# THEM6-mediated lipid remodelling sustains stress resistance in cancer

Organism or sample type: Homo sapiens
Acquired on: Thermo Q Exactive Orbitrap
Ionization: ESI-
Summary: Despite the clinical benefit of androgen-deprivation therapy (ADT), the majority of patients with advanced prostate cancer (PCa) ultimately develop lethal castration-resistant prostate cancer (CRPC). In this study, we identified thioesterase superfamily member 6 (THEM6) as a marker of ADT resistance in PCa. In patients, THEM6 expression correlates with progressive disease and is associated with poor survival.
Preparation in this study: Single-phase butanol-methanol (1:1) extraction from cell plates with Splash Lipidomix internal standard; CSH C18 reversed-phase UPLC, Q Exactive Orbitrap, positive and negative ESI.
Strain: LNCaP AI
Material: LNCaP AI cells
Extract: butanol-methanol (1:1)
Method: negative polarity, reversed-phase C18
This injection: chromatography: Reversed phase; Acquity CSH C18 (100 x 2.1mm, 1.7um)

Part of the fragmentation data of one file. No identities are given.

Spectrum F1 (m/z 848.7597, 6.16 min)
96.9698/257,
144.9234/166,
166.8818/177,
194.9456/297,
335.3659/188,
369.7606/188,
420.8289/248,
456.8468/999,
552.6018/164,
566.8026/193,
575.2940/172

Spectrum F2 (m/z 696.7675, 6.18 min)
96.9696/490,
192.1421/308,
200.9763/291,
214.9772/353,
383.4111/293,
542.1954/462,
544.7606/999,
546.1660/291

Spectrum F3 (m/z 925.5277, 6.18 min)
78.9588/902,
90.0549/128,
96.9697/114,
116.9366/144,
120.0708/148,
152.9957/244,
153.8741/139,
171.0064/999,
188.1663/128,
190.0955/125,
279.2330/625,
281.2485/526,
556.7148/144

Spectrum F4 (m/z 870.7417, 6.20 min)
115.0385/461,
148.1267/498,
176.9361/672,
195.8178/476,
249.8741/502,
442.8047/523,
460.8188/999,
478.8285/988,
576.8016/622

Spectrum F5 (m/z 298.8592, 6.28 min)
52.0385/827,
83.9060/991,
89.9032/999,
141.0551/904

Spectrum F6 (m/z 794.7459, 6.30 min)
74.0403/129,
91.0062/126,
96.9701/200,
173.0002/161,
279.2316/999,
303.1590/156,
303.2339/188,
305.2495/958,
526.7435/234,
562.7671/168,
598.7777/171

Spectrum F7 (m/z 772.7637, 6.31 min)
59.9468/136,
96.9698/131,
113.0989/127,
114.8886/128,
218.1476/148,
251.2038/175,
286.3027/131,
329.1962/155,
424.7981/238,
442.8094/999,
460.8181/653,
478.8286/284,
576.8018/172,
621.6527/142

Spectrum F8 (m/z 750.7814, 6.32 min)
62.8943/106,
96.9697/473,
144.0944/128,
176.9366/249,
194.9471/209,
216.9288/156,
235.0037/122,
281.9001/119,
402.8141/197,
420.8246/659,
438.8348/479,
456.8470/999

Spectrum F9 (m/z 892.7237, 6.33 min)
76.0792/714,
106.9117/572,
111.9035/607,
140.9956/854,
535.7581/777,
544.7555/888,
580.7844/828,
598.7842/999,
656.5264/756

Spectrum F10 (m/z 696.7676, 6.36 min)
52.2833/712,
58.8189/788,
87.9300/886,
123.7176/926,
283.3753/979,
425.4916/996,
519.1436/999

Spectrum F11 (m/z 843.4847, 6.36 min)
96.9600/278,
96.9691/72,
109.0251/59,
245.2741/89,
253.2178/999,
281.2480/828,
310.1998/73,
382.3081/92,
433.2153/67,
446.1516/77,
543.2124/84,
544.8892/79,
605.2876/85,
745.5074/282

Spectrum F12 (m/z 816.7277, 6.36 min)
96.9695/759,
105.0471/904,
291.1326/801,
322.2093/916,
436.3102/785,
495.9901/999,
622.9196/902

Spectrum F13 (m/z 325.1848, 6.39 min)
99.0985/9,
183.0116/16,
204.9356/8,
207.0957/8,
242.1088/8,
325.1846/999

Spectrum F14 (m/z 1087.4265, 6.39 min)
78.9586/155,
96.9695/220,
98.1185/32,
167.8189/34,
176.9366/48,
198.9184/534,
216.9285/999,
281.0657/41,
314.9068/159,
662.6795/38,
867.7067/41

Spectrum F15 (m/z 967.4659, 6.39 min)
78.9587/273,
96.9696/999,
155.9402/33,
165.0615/34,
176.9366/145,
194.9462/68,
205.1639/36,
473.1677/39,
597.4520/40,
659.5125/147,
771.5104/444,
896.9356/44

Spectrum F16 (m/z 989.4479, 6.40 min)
78.9585/97,
96.9697/468,
173.9729/48,
198.9180/707,
216.1168/49,
216.9286/999,
339.2686/46,
541.2322/50,
544.4485/45,
666.3277/54,
841.7516/50,
870.2761/57,
949.3245/51,
967.2809/62

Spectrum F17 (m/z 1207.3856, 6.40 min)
89.9516/97,
96.9695/150,
198.9179/152,
216.9279/162,
235.1540/105,
300.8666/701,
318.8763/924,
336.8851/999,
453.1562/120,
635.1782/115,
792.7339/126,
869.5898/135

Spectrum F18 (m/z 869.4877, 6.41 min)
78.9588/200,
96.9696/999,
176.9361/67,
194.9466/63,
659.5194/121,
771.5106/134

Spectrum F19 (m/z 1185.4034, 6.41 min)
96.9694/211,
105.1237/49,
176.9359/63,
194.9467/59,
198.9179/295,
204.2477/46,
216.9288/999,
255.7269/51,
260.7646/44,
306.9569/47,
314.9082/69,
434.0103/47,
440.4662/46,
591.3886/54

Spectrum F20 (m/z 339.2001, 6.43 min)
51.8092/23,
51.8797/23,
52.1091/24,
58.3237/24,
82.7955/32,
87.9265/32,
101.8455/26,
107.1514/28,
279.4127/37,
339.2005/999

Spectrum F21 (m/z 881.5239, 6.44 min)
92.0451/134,
120.1133/133,
134.0656/147,
190.0035/130,
209.1929/155,
225.8733/149,
241.0111/337,
255.2325/601,
347.6744/155,
370.8049/155,
881.5267/999

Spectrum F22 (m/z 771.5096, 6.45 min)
78.9588/209,
96.9697/999,
659.5175/81

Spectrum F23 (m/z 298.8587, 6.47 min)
90.9473/999,
237.8279/941

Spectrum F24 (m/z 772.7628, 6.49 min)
59.0747/57,
78.9588/127,
96.9697/999,
163.1531/57,
282.2514/69,
286.8779/62,
424.7963/87,
442.8073/445,
460.8172/106,
478.8285/230,
558.7947/91,
712.5025/84

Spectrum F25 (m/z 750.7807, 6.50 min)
74.9418/81,
96.9697/198,
176.9374/114,
194.9469/168,
216.9297/181,
257.7307/104,
402.8159/154,
420.8244/457,
438.8365/491,
456.8495/999,
474.1638/123

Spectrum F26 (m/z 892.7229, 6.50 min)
72.7007/154,
90.5396/223,
91.3244/999,
110.1854/167,
286.5370/190,
598.7907/314,
606.6735/274,
836.3328/242

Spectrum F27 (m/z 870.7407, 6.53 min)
87.9330/250,
89.9487/185,
96.9696/999,
186.8772/197,
194.9472/196,
259.9984/218,
291.6943/215,
335.0870/230,
360.0539/225,
442.8073/268,
460.8181/282,
570.1013/263,
576.8107/377

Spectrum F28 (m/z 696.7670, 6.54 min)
77.9286/468,
94.9871/558,
218.0668/477,
364.3134/573,
385.2012/495,
425.3432/520,
526.7464/999

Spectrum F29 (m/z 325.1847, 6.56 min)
109.9279/7,
138.0312/7,
183.0119/15,
238.8644/8,
325.1846/999

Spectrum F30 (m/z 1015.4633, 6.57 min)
78.9587/274,
96.9696/531,
198.9178/762,
216.9292/999,
251.1486/44,
503.7807/48

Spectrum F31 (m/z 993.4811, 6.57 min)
77.1116/37,
78.9589/254,
85.0822/36,
96.9696/999,
176.9358/56,
194.9469/195,
268.2311/44,
297.0811/41,
638.2747/41,
685.5312/162,
701.0467/38,
797.5251/347

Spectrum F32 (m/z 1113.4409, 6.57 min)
78.0819/41,
78.9588/196,
96.9698/392,
198.9181/609,
216.9289/999,
296.8969/51,
314.9048/87,
540.8452/45,
681.3124/47,
875.5559/45,
970.4623/55

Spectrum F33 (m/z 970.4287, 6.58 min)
78.9590/161,
96.9695/999,
153.8568/119,
176.9364/231

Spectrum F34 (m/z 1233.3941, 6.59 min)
96.9696/101,
194.1746/79,
198.9187/179,
216.9284/408,
300.8668/822,
318.8776/999,
336.8875/860,
584.4628/95,
590.3007/87,
1062.1123/89,
1161.4818/105,
1194.4897/90

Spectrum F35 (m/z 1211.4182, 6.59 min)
96.9696/326,
198.9180/702,
216.9283/999,
254.0607/80,
259.0312/73,
314.9043/159,
318.8771/72,
332.0399/76,
333.8219/72,
414.4580/87,
453.2660/92,
528.6650/94

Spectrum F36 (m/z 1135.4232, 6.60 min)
78.9588/203,
96.9697/372,
159.9404/103,
216.9285/421,
300.8662/833,
318.8769/999,
335.0389/96,
336.8869/549

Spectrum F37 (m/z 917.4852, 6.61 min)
78.9589/317,
90.0107/95,
96.9696/742,
98.9422/75,
173.8658/78,
198.9183/999,
216.9287/611,
536.4584/97

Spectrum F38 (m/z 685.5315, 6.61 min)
78.9587/176,
94.9738/97,
96.9696/110,
161.9186/111,
168.0426/999,
240.0614/121,
253.3147/103,
567.6254/124,
685.5371/876

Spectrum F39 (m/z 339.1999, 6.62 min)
166.0713/32,
219.2128/27,
339.2002/999

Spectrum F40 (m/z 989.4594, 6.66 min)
81.9679/103,
279.2338/999,
281.2489/637,
587.4895/93,
771.5211/629

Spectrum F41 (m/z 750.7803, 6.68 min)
96.9695/254,
109.0833/134,
227.2021/223,
228.2050/201,
254.2207/213,
402.8155/255,
410.0036/167,
420.8234/719,
424.3042/155,
438.8365/308,
456.8470/999,
531.3033/184,
741.9152/155

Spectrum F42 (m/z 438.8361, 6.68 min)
69.9911/178,
78.9586/309,
96.9697/999,
153.8618/207,
246.8981/202,
286.3517/216,
300.8662/418,
341.1994/254

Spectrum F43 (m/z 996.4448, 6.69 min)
78.9587/262,
96.9697/999,
176.9363/271,
194.9469/245,
543.4205/91

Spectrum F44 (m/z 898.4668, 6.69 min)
78.9588/237,
96.9696/999,
176.9363/184,
185.9429/43,
192.0259/46,
194.9470/213,
247.8331/59,
443.7275/47,
737.6040/61

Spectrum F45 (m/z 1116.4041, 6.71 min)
78.9588/90,
96.9698/307,
100.0857/94,
176.9366/95,
198.9177/542,
216.9286/999,
314.9064/125,
899.1918/101,
979.3414/93,
1004.7249/90,
1025.4280/89

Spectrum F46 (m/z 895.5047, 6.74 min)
78.9585/179,
96.9695/999,
112.0306/102,
112.9354/105,
130.9420/92,
262.8659/90,
279.2330/117,
305.2484/201,
710.0620/120,
728.1192/101,
797.5314/169

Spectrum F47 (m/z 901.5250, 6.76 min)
78.9587/457,
96.9695/56,
152.9958/291,
171.0068/999,
227.0320/68,
255.2336/425,
281.2485/204,
391.2274/188,
409.2383/67,
542.1516/51,
604.5251/55,
609.5878/51,
673.4868/109,
901.5131/333

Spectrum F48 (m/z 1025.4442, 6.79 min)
76.9629/95,
80.9696/80,
84.9414/99,
131.8835/97,
236.8252/92,
253.2173/147,
310.2928/106,
562.5162/106,
598.5984/111,
708.3079/142,
807.5107/999

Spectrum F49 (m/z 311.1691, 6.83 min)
63.0047/5,
88.9886/6,
90.8905/7,
106.9297/6,
124.8558/7,
183.0119/13,
311.1691/999

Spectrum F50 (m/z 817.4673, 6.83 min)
96.9602/95,
152.9958/33,
171.0072/23,
227.2021/366,
281.2489/999,
282.2538/22,
490.7440/23,
624.9188/21,
719.4896/438,
720.4878/31

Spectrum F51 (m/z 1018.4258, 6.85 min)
76.0171/57,
78.9587/238,
96.9697/420,
122.1430/57,
176.9363/94,
198.9179/518,
216.9284/999,
894.0992/78,
1011.6359/79

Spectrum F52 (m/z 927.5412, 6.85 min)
78.9588/616,
84.1130/56,
90.0033/77,
140.9194/63,
152.9963/498,
171.0066/999,
268.8551/64,
281.2492/989,
346.0727/57,
417.2408/292,
435.2478/68,
699.4998/225,
927.5406/340

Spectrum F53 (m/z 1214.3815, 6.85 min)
96.9697/385,
102.8560/87,
162.0943/83,
175.0682/98,
198.9185/571,
216.9286/999,
290.1653/107,
314.9062/137,
384.3885/102,
886.9607/122,
976.5297/123

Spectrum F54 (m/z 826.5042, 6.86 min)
61.7920/50,
71.7212/46,
78.9587/221,
85.8404/54,
91.3160/237,
96.9696/999,
112.6454/58,
197.6450/57,
415.3058/58

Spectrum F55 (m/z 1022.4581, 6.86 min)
78.9585/195,
96.9696/999,
176.9355/223,
206.8286/135,
280.9852/109

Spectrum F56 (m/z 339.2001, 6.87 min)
210.8546/24,
228.1250/24,
229.9458/25,
339.2003/999

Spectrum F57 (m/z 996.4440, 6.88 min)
78.9586/270,
79.9488/26,
96.9696/999,
103.0834/28,
105.9182/27,
176.9357/241,
194.9466/261,
800.4880/72

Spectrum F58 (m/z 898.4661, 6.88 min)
78.9588/250,
88.9168/24,
91.0780/25,
96.9696/999,
133.1338/23,
176.9361/241,
194.9467/140,
253.2156/33,
283.9815/23,
490.3762/30,
527.1792/24,
585.2828/25,
671.2688/26,
757.1602/27

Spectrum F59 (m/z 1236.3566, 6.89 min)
96.9695/173,
216.9290/221,
291.6963/156,
300.8659/802,
318.8755/846,
321.6653/149,
336.8859/999,
492.4021/149,
508.9788/139

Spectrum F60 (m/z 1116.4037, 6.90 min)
78.9587/220,
96.9698/402,
176.9353/90,
198.9186/468,
216.9287/999,
314.9048/242,
404.2649/69,
633.1986/82

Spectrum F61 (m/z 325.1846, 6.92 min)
55.9364/6,
64.9378/6,
65.0971/7,
119.1538/7,
145.0737/7,
171.1830/7,
183.0123/10,
295.8767/8,
325.1845/999

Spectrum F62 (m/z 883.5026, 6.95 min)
78.9587/225,
96.9697/999,
110.1279/34,
176.9359/77,
194.9476/58,
279.2294/35,
281.2486/41,
303.2342/35,
320.7887/36,
455.3059/39,
542.4343/41,
673.5352/49,
711.1834/37,
785.5261/116

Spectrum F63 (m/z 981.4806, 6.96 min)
78.9586/230,
89.9777/57,
96.9696/999,
117.8603/45,
176.9372/77,
194.9468/81,
219.8810/48,
231.0894/56,
240.8803/51,
338.9672/53,
673.5322/87,
785.5256/481

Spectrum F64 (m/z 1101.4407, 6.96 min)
78.9587/120,
89.9666/62,
96.9698/380,
198.9182/729,
216.9286/999,
237.1985/71,
314.9023/78,
530.5919/69,
543.1722/66,
673.5344/91

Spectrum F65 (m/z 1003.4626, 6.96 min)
78.9588/145,
96.9698/470,
198.9186/672,
216.9284/999,
308.8724/56,
314.9055/79,
731.7520/78,
863.2831/64

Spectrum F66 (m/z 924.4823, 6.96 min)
78.9588/273,
96.9697/999,
176.9361/151,
194.9469/165,
194.9649/33,
382.4733/35,
456.2951/35,
603.1551/34,
762.8956/46,
793.6849/44

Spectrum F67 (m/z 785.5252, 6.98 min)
78.9588/269,
96.9696/999,
267.2343/106,
279.2328/127,
281.2482/65,
293.2484/82,
295.2638/86,
307.2653/80,
673.5325/87,
785.5337/77

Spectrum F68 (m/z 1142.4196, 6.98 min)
96.9697/362,
137.0401/75,
194.9474/239,
198.9178/429,
202.0638/65,
213.9998/66,
216.9288/999,
250.2172/65,
259.7753/65,
374.9577/77,
543.9750/67,
546.6227/69,
919.3940/69,
1089.3096/81

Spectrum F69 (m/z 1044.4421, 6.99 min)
78.9586/132,
96.9694/513,
102.0640/59,
174.1069/65,
198.9182/550,
216.9285/999,
530.8592/73

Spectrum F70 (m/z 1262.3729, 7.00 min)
96.9698/181,
198.9185/164,
201.1140/116,
203.1059/114,
216.9297/162,
300.3466/154,
300.8669/706,
318.8778/999,
336.8886/656,
519.6883/161,
707.7906/125,
728.4625/146,
767.0995/139,
1113.6628/158

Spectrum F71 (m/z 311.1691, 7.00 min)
239.9531/7,
311.1691/999

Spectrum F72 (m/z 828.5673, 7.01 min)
78.9588/178,
96.9694/415,
152.9960/393,
241.0123/701,
241.2180/923,
288.2931/865,
367.1725/102,
377.2072/180,
621.6578/112,
734.9321/100,
828.5620/999

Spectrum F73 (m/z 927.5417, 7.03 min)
78.9587/896,
96.9695/154,
152.9961/273,
171.0065/999,
176.9384/140,
199.9303/145,
252.7180/139,
281.2484/936,
417.2455/248,
487.4856/145,
532.8740/149,
583.8607/130,
616.3098/138,
927.5375/139

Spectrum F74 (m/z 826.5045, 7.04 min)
78.9588/324,
96.9697/999,
176.9368/39,
431.9889/52,
502.8194/46,
632.9794/51,
742.9370/46

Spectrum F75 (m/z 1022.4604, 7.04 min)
71.9628/75,
72.0264/69,
78.9588/289,
96.9697/999,
132.9317/78,
143.9203/64,
174.1854/71,
176.9359/162,
194.9464/294,
642.2897/84,
710.8108/96

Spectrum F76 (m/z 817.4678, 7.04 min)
96.9600/123,
96.9696/320,
132.8842/74,
152.9959/87,
253.2173/999,
255.2333/695,
447.7611/68,
575.9225/84,
719.4927/514

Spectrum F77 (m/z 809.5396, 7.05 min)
96.9692/54,
147.0969/51,
281.2489/999,
282.2549/48,
317.2489/492,
339.0317/51,
398.9315/46,
445.4693/50,
526.5735/65,
545.6328/54,
809.5393/244

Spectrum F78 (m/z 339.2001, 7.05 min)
51.9106/17,
127.9581/26,
200.9216/24,
339.2001/999

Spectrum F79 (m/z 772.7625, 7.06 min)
88.9445/82,
136.9654/77,
141.9540/88,
255.2325/91,
279.2327/919,
280.2362/648,
281.2487/999,
282.2523/568,
424.7984/117,
442.8080/357,
460.8167/120,
474.1387/93,
478.8252/118,
631.4325/86

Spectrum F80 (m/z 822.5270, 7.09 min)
152.9958/254,
172.0125/158,
214.7849/145,
241.0127/250,
255.2325/263,
267.2322/159,
281.2490/240,
305.2502/966,
306.2514/465,
307.2641/250,
314.2979/162,
331.2634/200,
521.0365/161,
822.5270/999

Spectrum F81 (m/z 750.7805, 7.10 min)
60.0275/153,
73.0116/138,
82.9358/134,
96.9696/188,
176.9377/168,
192.1051/153,
216.9284/323,
287.0013/150,
420.8239/745,
438.8351/625,
456.8452/999,
479.0705/177,
547.3193/181,
699.1522/178

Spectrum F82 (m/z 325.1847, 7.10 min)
52.0159/7,
55.9388/7,
82.9406/9,
88.9114/7,
144.1034/9,
183.0123/17,
226.2368/10,
325.1847/999

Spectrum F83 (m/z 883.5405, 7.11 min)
69.0678/164,
83.0357/161,
96.9698/207,
173.0756/190,
194.9450/191,
241.0131/375,
281.2481/655,
301.2166/193,
437.2442/182,
483.1052/189,
552.6772/190,
614.2081/186,
883.5393/999

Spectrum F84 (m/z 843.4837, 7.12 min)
89.9626/21,
96.9600/130,
96.9694/33,
108.1376/25,
152.9963/106,
197.8536/37,
253.2180/398,
255.2336/33,
260.1470/28,
279.2333/31,
281.2491/999,
343.6835/29,
745.5054/488

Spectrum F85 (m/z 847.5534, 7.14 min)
127.9026/178,
152.9963/197,
241.0118/320,
267.2320/184,
281.2487/692,
287.2744/164,
309.2811/833,
329.2494/196,
333.2808/308,
425.8349/175,
847.5446/999

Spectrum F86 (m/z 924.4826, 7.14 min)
78.9588/253,
96.9697/999,
136.1422/45,
176.9370/84,
187.0949/45,
194.9469/59,
253.2257/47,
528.0501/44,
528.7061/48,
580.1999/51,
642.6267/44,
698.7919/52,
718.3917/47,
879.0657/49

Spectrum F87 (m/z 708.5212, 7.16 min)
60.0602/31,
105.9677/42,
139.8359/47,
193.9978/39,
199.1705/56,
217.7524/49,
237.0732/45,
255.2334/999,
266.9676/53,
648.5025/215

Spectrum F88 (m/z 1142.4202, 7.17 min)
96.9699/288,
198.9178/547,
216.9278/999,
258.8028/158,
452.4296/143,
729.5533/158,
979.9311/163

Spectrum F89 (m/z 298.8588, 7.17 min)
62.7159/416,
69.5126/544,
84.6958/407,
88.7312/451,
91.3242/999,
122.5986/492,
129.2384/494,
211.5394/477,
280.8493/888

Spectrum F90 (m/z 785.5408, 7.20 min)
96.9691/58,
152.9960/184,
253.2172/144,
254.2203/131,
255.2323/61,
267.2328/80,
279.2337/230,
281.2489/999,
282.2519/179,
293.2491/719,
295.2645/191,
307.2649/66,
417.2420/55,
785.5367/234

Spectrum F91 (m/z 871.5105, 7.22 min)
96.9602/153,
281.2487/999,
773.5376/138
